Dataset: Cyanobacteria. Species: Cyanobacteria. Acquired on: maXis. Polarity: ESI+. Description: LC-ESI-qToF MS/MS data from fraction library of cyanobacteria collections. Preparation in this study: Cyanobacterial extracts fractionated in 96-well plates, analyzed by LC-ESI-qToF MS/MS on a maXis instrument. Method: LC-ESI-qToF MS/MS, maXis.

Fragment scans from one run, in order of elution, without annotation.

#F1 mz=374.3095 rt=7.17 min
218.099:999 342.195:768 296.843:684 154.079:600 279.194:557 292.920:557 266.054:526 307.188:526 350.254:526 226.953:494 372.193:494 297.893:484 287.139:473 324.159:473 352.226:473 194.068:463 197.011:463 305.204:442 179.071:431 180.111:431 220.079:431 288.919:431 353.146:431 141.070:420 227.001:420 311.943:420 132.977:410 213.063:410 367.196:399 178.066:389 231.124:389 317.942:389 354.894:389 371.172:389 372.158:389 139.022:379

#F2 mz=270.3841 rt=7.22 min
203.144:999 123.117:980 213.122:903 267.220:903 155.100:865 193.041:807 202.017:807 231.966:807 236.207:788 212.025:769 226.043:730 252.098:730 258.127:730 163.025:692 140.101:673 158.965:615

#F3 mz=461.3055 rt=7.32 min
356.116:999 357.119:335 358.119:139 358.702:106 362.158:96 358.928:83 401.201:78 234.056:71 393.112:71 317.151:68 269.022:66 277.057:66 307.056:63 459.215:63 191.105:62 433.192:62 271.164:60 283.178:60 390.143:60 405.152:60 262.135:59 429.028:59 451.246:59 305.983:58 324.020:58 329.003:58 403.124:56 135.000:55 201.059:55 328.891:55 332.982:55 414.870:55 198.100:53 359.124:53 437.260:53 249.146:52

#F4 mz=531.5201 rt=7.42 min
529.351:999 429.202:916 199.151:880 455.223:844 529.291:809 499.241:714 133.064:690 497.263:666 261.148:642 331.131:642 197.120:618 226.959:583 262.918:583 367.314:583 265.149:571 427.890:571 150.096:559 221.110:559 491.353:547 145.102:535 194.062:535 296.884:535 393.301:535 406.800:535 509.306:535 515.422:535 241.146:523 472.259:523 498.329:523 500.239:523 213.162:511 293.108:511 347.136:511 365.250:511 397.265:511 195.100:500

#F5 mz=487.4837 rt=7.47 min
485.326:999 241.159:500 439.072:490 446.348:490 448.204:481 143.096:463 185.042:463 484.366:463 435.319:436 119.086:418 249.140:418 277.180:418 448.246:418 224.908:409 288.928:409 386.250:409 418.082:409 420.890:409 421.131:409 445.218:409 219.967:400 256.901:400 350.887:400 299.199:391 158.985:381 301.168:381 345.123:381 461.212:381 469.147:381 135.076:372 229.153:372 230.121:372 247.131:372 290.121:372 373.918:372 440.908:363

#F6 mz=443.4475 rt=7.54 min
441.762:999 304.051:763 158.962:629 282.917:606 135.050:595 152.045:584 441.288:584 290.928:573 424.022:561 275.100:550 346.903:550 402.241:550 130.043:539 273.104:517 373.203:517 173.020:505 321.061:505 336.651:505 384.870:494 413.198:494 207.145:483 395.300:483 127.004:472 189.160:472 441.388:472 54.039:460 245.136:460 338.988:460 341.127:449 114.843:427 243.032:427 359.014:427 363.169:427 393.850:427 164.114:415 242.923:415

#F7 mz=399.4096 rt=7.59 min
397.287:999 388.023:512 397.745:495 383.280:440 312.949:416 365.216:408 263.160:400 272.916:384 380.298:384 123.113:376 219.097:368 252.171:368 329.187:368 369.101:360 159.118:352 237.186:352 269.182:352 288.196:344 358.189:344 221.182:336 333.014:336 165.086:328 350.902:328 397.237:328 231.097:320 338.146:320 391.067:320 235.073:312 133.069:304 345.023:304 377.084:304 100.073:296 339.238:296 361.167:296 190.097:288 301.112:288

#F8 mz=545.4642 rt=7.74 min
528.377:999 361.211:825 513.300:813 345.166:790 413.306:767 543.155:697 388.184:685 204.093:674 330.206:662 345.197:639 461.195:604 514.302:604 207.099:592 345.235:592 542.346:592 288.210:569 422.704:569 263.119:558 346.236:558 176.057:546 216.917:546 265.127:546 327.185:546 369.238:546 498.991:546 337.189:534 433.304:534 482.153:534 347.211:523 226.984:511 443.289:511 230.916:500 348.733:500 413.357:500 449.186:500 475.344:500

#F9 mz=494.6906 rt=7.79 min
491.297:999 288.918:977 226.949:922 356.915:822 399.780:633 465.307:610 314.210:589 291.115:555 350.898:555 240.202:544 297.183:533 330.836:533 492.347:522 176.126:511 477.194:511 246.203:500 344.226:500 465.363:500 480.343:500 270.320:489 430.921:489 492.431:489 159.073:477 220.936:477 238.903:477 421.192:477 466.325:477 492.536:477 389.244:466 437.276:466 451.847:466 453.833:455 362.928:444 477.328:444 125.092:433 145.100:433

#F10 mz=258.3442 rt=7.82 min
256.263:999 121.064:92 159.113:84 242.201:84 250.827:84 189.168:72 219.097:69 189.083:67 113.059:61 177.128:60 163.147:58 241.270:57 246.178:57 207.171:55 249.989:55 182.082:54 241.128:52 171.113:50

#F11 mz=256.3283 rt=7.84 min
129.012:999 246.150:951 133.108:935 168.078:920 130.113:809 226.175:809 213.162:793 238.143:776 224.121:745 240.261:729 125.103:713 128.135:713 102.095:698 247.159:666 198.102:650 54.895:603 213.092:603 232.927:603 235.088:603

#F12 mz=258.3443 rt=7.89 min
256.262:999 147.117:304 135.080:237 146.067:222 256.161:218 247.149:215 177.162:204 201.166:204 199.103:196 214.119:196 130.170:192 218.926:192 217.113:189 58.052:185 226.130:185 215.200:181 218.150:178 226.219:178 248.289:178 78.948:174 237.971:174 128.065:170 137.093:170 256.314:170 203.087:167 125.101:159 146.004:155 175.115:155 106.074:152 109.062:152 133.094:152 165.127:152 202.087:152 207.177:152 113.073:148 105.031:144

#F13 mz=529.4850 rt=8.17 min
397.268:999 261.143:858 412.263:624 495.341:614 327.230:546 161.060:510 477.331:510 193.081:505 479.312:494 259.162:479 361.197:473 429.257:468 275.158:447 202.096:442 329.206:442 427.247:432 245.147:426 289.175:421 273.184:416 398.276:411 229.118:400 497.331:400 339.189:385 345.200:359 493.326:359 511.332:359 423.289:354 527.324:354 453.296:343 359.223:328 443.263:328 498.318:328 281.146:317 344.191:312 241.131:307 379.267:307

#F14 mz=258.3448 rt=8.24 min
256.263:999 256.161:877 169.128:610 189.165:589 219.105:566 159.108:533 192.936:500 228.922:500 152.119:489 114.092:466 175.153:466 213.041:466 231.088:466 196.130:455 215.981:422 197.085:400

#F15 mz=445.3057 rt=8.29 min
268.161:999 334.680:999 443.295:908 376.324:833 347.864:818 437.190:712 443.226:712 443.331:681 158.078:666 226.945:666 304.110:666 307.192:666 342.029:666 368.869:666 321.700:636 366.141:636 242.927:621 256.971:621 112.081:605 161.057:605 223.160:605 401.161:605 235.132:590 248.202:590 375.359:590 266.947:575 280.889:575 385.347:575 234.065:560 330.026:560 367.876:560 334.039:545 387.182:545 405.024:545 441.958:545 213.078:530

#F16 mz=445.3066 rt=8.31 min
243.938:999 158.968:816 443.331:802 313.269:788 197.051:774 204.918:704 246.197:704 432.397:689 209.794:633 308.877:633 165.127:619 358.216:619 435.195:619 443.444:619 283.031:605 352.048:605 367.181:591 369.186:591 340.136:577 331.132:563 405.841:563 246.978:549 377.169:549 242.926:535 284.123:535 304.898:535 371.180:535 443.161:535 442.204:521 443.278:521 443.226:507 237.094:492 329.177:492 335.947:492 345.249:492 442.287:450

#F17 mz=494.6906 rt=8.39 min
288.921:999 226.950:828 158.964:419 362.926:408 242.282:309 418.888:298 294.930:292 209.115:287 288.980:287 90.976:281 235.135:276 330.148:271 478.326:265 443.205:259 213.101:254 242.930:254 268.301:248 317.279:248 455.118:243 249.143:232 270.310:226 367.266:221 492.258:221 418.778:215 138.846:210 323.165:210 422.860:210 426.193:210 479.421:210 488.702:210 267.068:204 457.332:204 209.135:199 280.896:199 289.928:199 364.088:199

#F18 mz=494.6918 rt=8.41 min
288.917:999 226.952:354 362.921:307 419.185:216 365.171:208 292.250:197 233.119:193 356.901:189 491.256:189 145.100:185 387.843:181 197.078:177 451.284:177 466.332:177 270.980:173 424.906:173 165.097:169 243.178:169 246.065:169 149.130:165 240.192:161 473.142:161 343.247:157 406.242:153 203.101:150 291.917:150 433.983:150 492.739:150 271.321:146 287.821:146 301.171:146 472.757:146 470.980:142 270.283:138 292.910:138 405.829:138

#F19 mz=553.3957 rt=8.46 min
551.638:999 551.323:937 419.184:859 533.821:859 163.073:781 313.015:765 127.036:750 158.960:750 282.900:734 324.819:718 253.161:687 288.919:687 299.916:687 365.190:671 418.875:671 419.894:671 507.992:671 551.868:671 224.106:656 505.215:656 285.066:640 347.890:640 536.292:609 313.329:593 349.908:593 532.341:593 551.259:593 305.176:578 398.904:578 485.741:578 544.205:578 546.049:578 399.203:562 507.207:562 550.181:562 550.592:562

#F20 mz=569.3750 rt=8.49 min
362.926:999 158.963:637 371.171:410 567.305:404 226.949:369 95.048:291 184.050:280 298.897:280 494.322:280 161.183:274 253.192:274 496.222:268 432.203:262 288.927:256 457.328:256 168.050:250 228.118:250 284.096:250 306.906:244 519.120:244 236.130:232 294.939:232 313.294:232 173.089:226 296.007:220 331.303:220 395.914:220 500.157:220 304.891:214 311.121:214 162.010:208 173.151:208 295.172:208 375.218:196 430.934:196

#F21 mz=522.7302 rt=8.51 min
455.836:999 245.124:980 286.840:962 226.946:907 171.001:888 272.943:888 287.143:888 519.307:888 392.761:869 503.902:851 205.086:832 308.152:832 288.916:814 93.132:796 242.939:796 456.839:796 275.157:777 298.178:777 520.191:777 427.237:759 413.259:740 309.100:721 391.225:721 519.814:721 520.581:721 321.133:703 362.193:703 264.897:666 269.179:666 360.774:666 369.155:666 507.230:666 158.965:648 322.350:648 489.789:648

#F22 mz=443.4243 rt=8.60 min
226.948:999 306.898:884 441.765:666 383.222:640 221.907:628 408.777:628 245.118:615 288.920:615 407.013:602 220.935:589 340.228:589 401.122:589 392.335:576 395.269:576 406.107:576 245.081:538 257.124:538 438.401:525 324.809:500 384.668:500 425.372:500 308.886:487 440.370:487 441.315:474 263.122:461 337.847:461 401.173:461 441.257:461 339.810:448

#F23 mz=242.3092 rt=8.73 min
224.140:999 198.186:951 172.174:902 240.119:902 130.007:854 135.113:838 195.167:773 199.005:773 179.220:757 133.106:725 144.812:693 162.971:661 208.135:661 217.155:661 91.050:645 160.968:645 209.143:645 223.133:645 161.130:612 135.051:387

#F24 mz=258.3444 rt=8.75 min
256.261:999 207.174:814 220.076:515 182.090:474 111.110:433 167.063:422 255.903:392 239.148:381 96.122:371

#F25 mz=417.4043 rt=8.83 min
237.105:999 193.120:917 216.917:503 385.210:437 320.337:429 364.395:385 311.837:355 334.970:340 361.760:326 275.156:318 80.098:311 135.080:311 350.887:303 149.042:296 308.193:296 349.181:288 143.923:281 326.089:281 329.833:281 378.340:281 288.915:274 285.140:266 116.048:259 361.041:259 415.198:259 415.790:259 415.321:244 415.240:229 415.277:192

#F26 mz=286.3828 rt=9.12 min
284.294:999 75.014:35 250.168:34 171.805:31 143.098:30 144.102:28 220.797:28 137.121:27 141.823:27 135.050:26 189.088:24 199.145:24 253.186:24 97.062:24 261.941:24 262.908:24 284.230:24 231.209:23 244.137:23 256.263:23 281.019:23 102.091:23 158.962:23 226.947:23 229.985:23 261.246:23 159.965:22 220.933:22 244.856:22 283.285:21

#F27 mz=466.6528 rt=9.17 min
242.285:999 174.016:736 226.946:715 135.053:579 296.270:557 240.884:505 273.999:505 438.984:505 297.862:494 269.208:484 373.353:484 422.201:484 404.131:473 323.944:463 385.183:463 259.224:452 295.223:452 402.173:452 109.102:442 270.313:431 444.840:431 239.733:410 339.245:410 362.915:410 403.024:410 408.805:410 288.091:400 450.384:400 463.771:400 229.870:389 243.292:389 401.304:389 328.036:379 112.031:368 380.957:368 449.303:368

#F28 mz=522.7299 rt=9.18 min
270.319:999 252.881:918 503.329:716 519.333:675 520.579:675 226.947:648 224.911:594 342.131:581 143.098:554 320.854:554 345.245:540 494.109:540 286.304:513 123.077:500 184.885:473 520.258:473

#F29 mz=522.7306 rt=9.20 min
520.583:999 381.295:523 322.867:371 480.140:371 485.289:371 172.103:357 113.139:338 270.332:331 184.074:318 283.161:311 508.341:305 517.845:305 405.849:298 440.949:298 481.169:298 108.073:291 490.309:291 254.285:285 520.637:285 199.201:278 392.950:278 489.335:278 437.867:271 424.891:265 504.312:265 254.140:258 333.948:258 489.282:258 320.858:252 338.256:245 362.915:245 488.336:245 503.485:245 384.948:238 479.177:238

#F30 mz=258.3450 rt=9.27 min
217.151:999 256.267:913 256.293:772 131.001:593 226.155:476 149.135:460 199.126:421 229.190:398 188.985:359 208.143:359 114.081:351 233.934:351 239.155:343 189.165:336 241.141:336 133.099:328 187.169:320 240.267:320 109.100:304 190.171:304 207.171:304 225.984:304 181.012:289 211.030:289 195.137:281 208.198:281 214.924:281 256.160:273 116.859:265

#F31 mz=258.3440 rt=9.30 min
256.263:999 208.139:391 208.175:252 173.969:192 256.295:188 215.908:180 217.853:180 233.048:176 103.074:172 206.868:172 115.963:168 118.126:164 88.983:144 190.987:144 221.027:136 199.162:132

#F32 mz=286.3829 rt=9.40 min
284.296:999 220.932:483 284.087:326 217.079:309 107.966:293 253.129:288 213.157:282 269.299:272 99.066:255 268.295:255 141.163:239 169.202:239 267.068:239 246.075:233 209.077:228 248.723:228 131.084:223 183.136:223 225.219:223 284.339:217 102.090:212 243.889:206 69.976:201 144.107:201 200.161:196

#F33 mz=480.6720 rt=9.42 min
254.276:999 465.525:964 383.272:929 478.535:789 125.130:771 167.071:771 480.672:736 226.951:719 303.215:684 256.301:666 218.865:649 385.238:649 357.135:631 439.140:631

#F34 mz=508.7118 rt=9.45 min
256.263:999 257.309:870 247.118:806 476.662:789 288.926:774 104.132:709 235.058:709 238.883:709 438.242:709 173.156:693 433.361:677 270.309:645 306.886:612 439.876:612 335.283:580 374.904:580 377.195:580 256.302:516 506.562:467

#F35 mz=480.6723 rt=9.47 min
268.054:999 323.143:981 438.380:838 117.078:802 341.374:802 178.941:785 140.143:714 243.299:714 440.144:714 478.224:714 288.923:678 476.276:678 320.291:624 385.230:624 478.454:624 441.299:535

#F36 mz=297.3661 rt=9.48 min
256.262:999 257.265:227 256.209:52 139.022:48 226.936:47 251.230:47 251.104:45 253.186:45 226.975:43 95.081:41 171.136:39 229.081:39 228.957:38 254.127:32

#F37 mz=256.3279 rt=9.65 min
207.171:999 215.893:682 80.013:646 149.133:609 161.138:609 239.155:585 214.988:572 129.857:560 216.159:560 189.160:524 195.081:511 231.058:511 215.046:500 218.115:500 212.240:487 190.163:475 100.969:463 109.098:463 123.117:451 238.251:451 254.175:439 51.042:426 241.137:426

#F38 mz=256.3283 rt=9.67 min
213.892:999 231.046:929 179.149:841 213.918:841 187.980:806 232.925:789 241.060:771 88.086:701 111.115:701 179.965:701 233.058:701 235.254:684 165.903:666 210.109:666 216.888:631 227.863:631 239.149:631 189.160:613

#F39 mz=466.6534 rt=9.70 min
270.315:999 423.153:863 262.932:678 353.760:666 459.786:654 319.210:629 376.092:592 439.940:592 450.504:580 434.888:555 307.866:543 366.278:543 306.917:530 463.368:530 214.254:518 269.878:518 323.118:518 424.142:518 294.185:506 385.172:506 460.175:506 158.953:493 464.187:493 464.320:493 184.977:481 233.882:481 242.283:481 275.939:481 404.920:481 429.943:481 383.303:469 432.273:456 353.909:444 441.172:444 466.652:444 253.807:432

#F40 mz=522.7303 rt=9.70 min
270.313:999 520.581:824 444.996:783 506.334:716 162.908:608 184.888:608 430.686:594 346.789:567 407.306:567 243.168:553 279.191:553 320.868:553 238.862:540 386.219:540 428.665:540 362.855:527 461.183:513 385.191:500 507.463:500 518.581:486 292.893:473 516.115:473
